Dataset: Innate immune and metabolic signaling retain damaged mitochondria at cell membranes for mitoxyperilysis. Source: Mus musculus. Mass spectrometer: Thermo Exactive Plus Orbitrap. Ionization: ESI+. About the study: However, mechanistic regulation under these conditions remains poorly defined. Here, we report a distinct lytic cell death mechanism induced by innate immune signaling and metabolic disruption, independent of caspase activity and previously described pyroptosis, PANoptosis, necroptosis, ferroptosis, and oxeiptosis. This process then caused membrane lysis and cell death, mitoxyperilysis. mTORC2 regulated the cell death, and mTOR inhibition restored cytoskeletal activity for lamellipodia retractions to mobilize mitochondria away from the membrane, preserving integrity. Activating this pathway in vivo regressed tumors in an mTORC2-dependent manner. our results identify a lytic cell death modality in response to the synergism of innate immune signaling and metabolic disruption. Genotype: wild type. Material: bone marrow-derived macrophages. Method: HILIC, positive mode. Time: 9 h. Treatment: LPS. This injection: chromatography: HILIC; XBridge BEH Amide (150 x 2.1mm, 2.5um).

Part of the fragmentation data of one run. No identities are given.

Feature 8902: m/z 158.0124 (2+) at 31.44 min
+++ over 30%:
98.975,116.986
++ 5 to 30%:
116.972,134.997
+ up to 5%:
56.965

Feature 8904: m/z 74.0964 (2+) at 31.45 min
+++ over 30%:
74.096
++ 5 to 30%:
57.034
+ up to 5%:
56.050

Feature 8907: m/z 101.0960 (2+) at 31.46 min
+++ over 30%:
57.070
++ 5 to 30%:
53.003,55.055,59.049,59.061,119.019
+ up to 5%:
58.961

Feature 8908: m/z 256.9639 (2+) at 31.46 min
+++ over 30%:
98.975,116.986,134.996,274.975
++ 5 to 30%:
56.965,169.101,183.117,232.964,239.179,250.975,256.964
+ up to 5%:
153.007,157.101,161.096,190.954,197.133,214.954

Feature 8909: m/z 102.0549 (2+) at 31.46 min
+++ over 30%:
56.050
++ 5 to 30%:
57.070,58.074,60.045,60.081,74.060,84.044,102.055

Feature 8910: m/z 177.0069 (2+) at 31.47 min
+++ over 30%:
98.975,116.986,134.997
++ 5 to 30%:
59.049,87.055,99.979,117.989,121.101,131.085,159.117
+ up to 5%:
56.965,107.086,153.007,159.081

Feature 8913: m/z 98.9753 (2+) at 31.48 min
+++ over 30%:
56.965,98.975,116.986

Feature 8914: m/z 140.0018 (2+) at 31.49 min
+++ over 30%:
98.975,116.986
++ 5 to 30%:
56.965,134.996

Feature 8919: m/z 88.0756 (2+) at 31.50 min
+++ over 30%:
70.065,88.076
+ up to 5%:
56.965,60.045,71.049,72.998,76.515

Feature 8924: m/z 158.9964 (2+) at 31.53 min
+++ over 30%:
98.975,116.986,134.996
++ 5 to 30%:
56.965,72.044,99.979,117.989
+ up to 5%:
153.007

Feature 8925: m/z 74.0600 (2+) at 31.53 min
+++ over 30%:
74.060
++ 5 to 30%:
56.050,57.034

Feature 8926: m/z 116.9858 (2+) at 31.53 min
+++ over 30%:
56.965,98.975,116.986,134.996

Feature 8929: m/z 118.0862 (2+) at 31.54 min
+++ over 30%:
118.086
++ 5 to 30%:
58.065,59.073
+ up to 5%:
56.050,56.965,72.044,72.081,83.203,99.979,100.039,100.112,136.000

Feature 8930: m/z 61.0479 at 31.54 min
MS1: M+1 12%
+++ over 30%:
61.048
++ 5 to 30%:
61.042
+ up to 5%:
60.958

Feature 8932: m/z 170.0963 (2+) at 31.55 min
+++ over 30%:
170.096
++ 5 to 30%:
92.049,93.057,111.092
+ up to 5%:
59.061,68.049,70.065

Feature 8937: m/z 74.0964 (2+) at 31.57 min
+++ over 30%:
74.096
++ 5 to 30%:
56.050,57.034
+ up to 5%:
91.622

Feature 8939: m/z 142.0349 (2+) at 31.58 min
+++ over 30%:
119.019,142.035
++ 5 to 30%:
101.008,118.035,124.024,136.046,137.030,160.045

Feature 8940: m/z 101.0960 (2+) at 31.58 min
+++ over 30%:
57.070
++ 5 to 30%:
53.003,55.055,59.049,59.061,119.019

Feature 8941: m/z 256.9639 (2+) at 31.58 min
+++ over 30%:
98.975,116.986,134.996,274.975
++ 5 to 30%:
161.096,169.101,183.117,232.964,239.179,250.975,256.964
+ up to 5%:
56.965,145.101,153.007,173.132,190.954,197.132,214.954

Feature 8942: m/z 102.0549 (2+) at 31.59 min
+++ over 30%:
56.050,84.044
++ 5 to 30%:
57.070,58.073,60.045,60.081,74.060,102.055

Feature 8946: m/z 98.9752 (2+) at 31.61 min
+++ over 30%:
56.965,98.975,116.986

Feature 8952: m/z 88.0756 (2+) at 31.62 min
+++ over 30%:
70.065,88.076
+ up to 5%:
56.965,60.045,71.049,71.069,72.998

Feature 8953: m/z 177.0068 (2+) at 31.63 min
+++ over 30%:
98.975,116.986,134.996
++ 5 to 30%:
56.965,59.049,87.055,99.979,107.086,117.989,131.086,153.007,159.080,159.117

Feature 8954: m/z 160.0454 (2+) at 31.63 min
+++ over 30%:
118.967,142.035,160.046
++ 5 to 30%:
98.975,100.971,101.008,116.986,118.035,119.019,124.024,133.991,136.046,137.030,154.965,178.056
+ up to 5%:
99.979,117.989,136.954

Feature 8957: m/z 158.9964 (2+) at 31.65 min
+++ over 30%:
98.975,116.986,134.996
++ 5 to 30%:
56.965,72.044,99.979,117.989

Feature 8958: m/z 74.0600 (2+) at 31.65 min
+++ over 30%:
74.060
++ 5 to 30%:
56.050,57.034

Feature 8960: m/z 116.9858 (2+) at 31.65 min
+++ over 30%:
56.965,98.975,116.986,134.996
+ up to 5%:
72.044

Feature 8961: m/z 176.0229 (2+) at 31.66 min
+++ over 30%:
98.975,116.986,134.997
++ 5 to 30%:
116.972,133.975,151.985,152.969,158.013,176.023
+ up to 5%:
131.995,153.007

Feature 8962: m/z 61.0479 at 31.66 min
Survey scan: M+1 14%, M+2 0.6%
+++ over 30%:
61.048
++ 5 to 30%:
61.042

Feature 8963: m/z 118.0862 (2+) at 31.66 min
+++ over 30%:
118.086
++ 5 to 30%:
58.065,59.073
+ up to 5%:
56.965,72.044,72.081,83.201,99.979,100.112,136.000

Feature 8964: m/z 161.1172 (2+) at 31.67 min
+++ over 30%:
119.019,137.030
++ 5 to 30%:
87.044,101.008,133.065,143.035,179.040

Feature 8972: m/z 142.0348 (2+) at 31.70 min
+++ over 30%:
119.019,142.035
++ 5 to 30%:
101.008,118.035,124.024,136.046,137.030,160.045

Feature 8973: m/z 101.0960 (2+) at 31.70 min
+++ over 30%:
57.070
++ 5 to 30%:
53.003,55.055,59.049,59.061,119.019
+ up to 5%:
58.961

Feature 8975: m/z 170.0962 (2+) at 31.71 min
+++ over 30%:
170.096
++ 5 to 30%:
92.049,93.057,111.092
+ up to 5%:
68.050,70.065

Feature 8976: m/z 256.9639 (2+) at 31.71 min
+++ over 30%:
98.975,116.986,134.996,274.975
++ 5 to 30%:
56.965,145.101,153.007,161.096,169.101,183.117,190.954,214.954,232.964,239.179,250.975,256.964
+ up to 5%:
119.086,197.132

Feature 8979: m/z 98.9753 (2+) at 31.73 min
+++ over 30%:
56.965,98.975,116.986

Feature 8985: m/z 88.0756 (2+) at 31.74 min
+++ over 30%:
70.065,88.076
+ up to 5%:
56.965,60.045,71.049,71.069,72.998,76.515

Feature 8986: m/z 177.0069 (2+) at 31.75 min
+++ over 30%:
98.975,116.986,134.996
++ 5 to 30%:
59.049,87.055,99.979,117.989,159.080,159.117
+ up to 5%:
131.086,153.007

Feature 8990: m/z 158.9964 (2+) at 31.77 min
+++ over 30%:
98.975,116.986,134.996
++ 5 to 30%:
56.965,72.044,99.979,117.989

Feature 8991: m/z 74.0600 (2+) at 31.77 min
+++ over 30%:
74.060
++ 5 to 30%:
56.050,57.034

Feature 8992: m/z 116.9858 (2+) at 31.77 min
+++ over 30%:
56.965,98.975,116.986,134.996

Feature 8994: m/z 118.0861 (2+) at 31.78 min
+++ over 30%:
118.086
++ 5 to 30%:
58.065,59.073
+ up to 5%:
56.050,56.965,72.044,72.081,99.979,100.112,136.000

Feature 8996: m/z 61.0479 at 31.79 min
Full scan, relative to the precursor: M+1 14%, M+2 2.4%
+++ over 30%:
61.048
++ 5 to 30%:
61.042

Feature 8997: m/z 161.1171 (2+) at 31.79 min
+++ over 30%:
119.019,137.030
++ 5 to 30%:
87.044,101.008,133.065,143.035,179.040

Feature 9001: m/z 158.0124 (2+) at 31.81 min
+++ over 30%:
98.975,116.986
++ 5 to 30%:
116.972,134.996
+ up to 5%:
56.965

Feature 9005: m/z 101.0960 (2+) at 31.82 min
+++ over 30%:
55.055,57.070
++ 5 to 30%:
53.003,59.049,59.061,119.019
+ up to 5%:
58.961

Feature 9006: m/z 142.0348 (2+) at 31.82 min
+++ over 30%:
119.019,137.030,142.035
++ 5 to 30%:
101.008,118.035,124.024,136.046,160.045

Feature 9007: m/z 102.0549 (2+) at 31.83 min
+++ over 30%:
56.050
++ 5 to 30%:
57.070,58.074,60.045,60.081,74.060,84.044,102.055

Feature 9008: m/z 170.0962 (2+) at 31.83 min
+++ over 30%:
170.096
++ 5 to 30%:
92.049,93.057,111.092
+ up to 5%:
68.050,70.065

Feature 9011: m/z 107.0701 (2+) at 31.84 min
+++ over 30%:
89.060
++ 5 to 30%:
63.044,91.054
+ up to 5%:
79.054

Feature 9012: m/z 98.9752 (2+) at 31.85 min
+++ over 30%:
56.965,98.975,116.986

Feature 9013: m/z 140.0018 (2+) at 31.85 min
+++ over 30%:
98.975,116.986
++ 5 to 30%:
56.965,134.996

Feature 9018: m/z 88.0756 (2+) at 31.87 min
+++ over 30%:
88.076
++ 5 to 30%:
70.065
+ up to 5%:
56.965,60.045,71.049,72.998,76.515

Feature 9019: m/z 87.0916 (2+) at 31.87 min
+++ over 30%:
70.065,87.092
++ 5 to 30%:
59.049
+ up to 5%:
59.061,69.034

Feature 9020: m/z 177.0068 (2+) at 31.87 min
+++ over 30%:
98.975,116.986,134.996
++ 5 to 30%:
59.049,87.055,99.979,131.086,159.080,159.117
+ up to 5%:
121.101

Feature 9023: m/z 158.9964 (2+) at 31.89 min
+++ over 30%:
98.975,116.986,134.996
++ 5 to 30%:
56.965,72.044,99.979,117.989

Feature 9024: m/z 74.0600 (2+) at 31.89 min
+++ over 30%:
74.060
++ 5 to 30%:
56.050,57.034

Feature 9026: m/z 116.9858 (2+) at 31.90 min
+++ over 30%:
56.965,98.975,116.986,134.996
+ up to 5%:
72.044

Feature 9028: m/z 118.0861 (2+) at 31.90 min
+++ over 30%:
118.086
++ 5 to 30%:
58.065,59.073
+ up to 5%:
56.050,56.965,72.044,72.081,83.203,99.979,100.112,136.000

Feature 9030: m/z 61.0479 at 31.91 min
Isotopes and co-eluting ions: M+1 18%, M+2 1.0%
+++ over 30%:
61.048
++ 5 to 30%:
61.042

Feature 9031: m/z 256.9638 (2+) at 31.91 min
+++ over 30%:
98.975,116.986,134.996,274.975
++ 5 to 30%:
56.965,157.101,161.096,169.101,183.117,187.112,197.132,214.954,232.964,239.179,250.974,256.964
+ up to 5%:
173.096,190.954

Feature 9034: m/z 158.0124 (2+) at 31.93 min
+++ over 30%:
98.975,116.986
++ 5 to 30%:
116.972,134.996
+ up to 5%:
56.965

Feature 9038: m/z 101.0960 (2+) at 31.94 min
+++ over 30%:
57.070
++ 5 to 30%:
53.003,55.055,59.049,59.061,119.019

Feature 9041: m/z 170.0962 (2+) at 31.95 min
+++ over 30%:
170.096
++ 5 to 30%:
92.049,93.057,111.092
+ up to 5%:
70.065

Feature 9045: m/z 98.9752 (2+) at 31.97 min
+++ over 30%:
56.965,98.975,116.986

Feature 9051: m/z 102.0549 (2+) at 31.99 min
+++ over 30%:
56.050
++ 5 to 30%:
57.070,58.073,60.045,60.081,84.044,102.055
+ up to 5%:
74.060,84.081

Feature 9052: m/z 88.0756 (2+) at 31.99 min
+++ over 30%:
70.065,88.076
+ up to 5%:
60.045,71.049,71.069,72.998,76.515

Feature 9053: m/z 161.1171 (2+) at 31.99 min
+++ over 30%:
119.019,137.030
++ 5 to 30%:
87.044,101.008,133.065,143.035,179.040

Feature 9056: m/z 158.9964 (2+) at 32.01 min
+++ over 30%:
98.975,116.986,134.996
++ 5 to 30%:
56.965,72.044,99.979,117.989

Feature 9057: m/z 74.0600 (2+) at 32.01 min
+++ over 30%:
74.060
++ 5 to 30%:
56.050,57.034

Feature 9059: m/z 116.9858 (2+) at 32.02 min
+++ over 30%:
56.965,98.975,116.986,134.997
+ up to 5%:
72.044

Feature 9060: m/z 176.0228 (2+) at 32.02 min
+++ over 30%:
98.975,116.986,134.996
++ 5 to 30%:
116.972,133.975,151.985,152.969,158.012,176.023
+ up to 5%:
56.965,131.995

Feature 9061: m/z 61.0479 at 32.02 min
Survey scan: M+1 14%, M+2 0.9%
+++ over 30%:
61.048
++ 5 to 30%:
61.042

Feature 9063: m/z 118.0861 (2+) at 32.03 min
+++ over 30%:
118.086
++ 5 to 30%:
58.065,59.073
+ up to 5%:
56.050,56.965,72.044,72.081,83.202,99.979,100.112,136.000
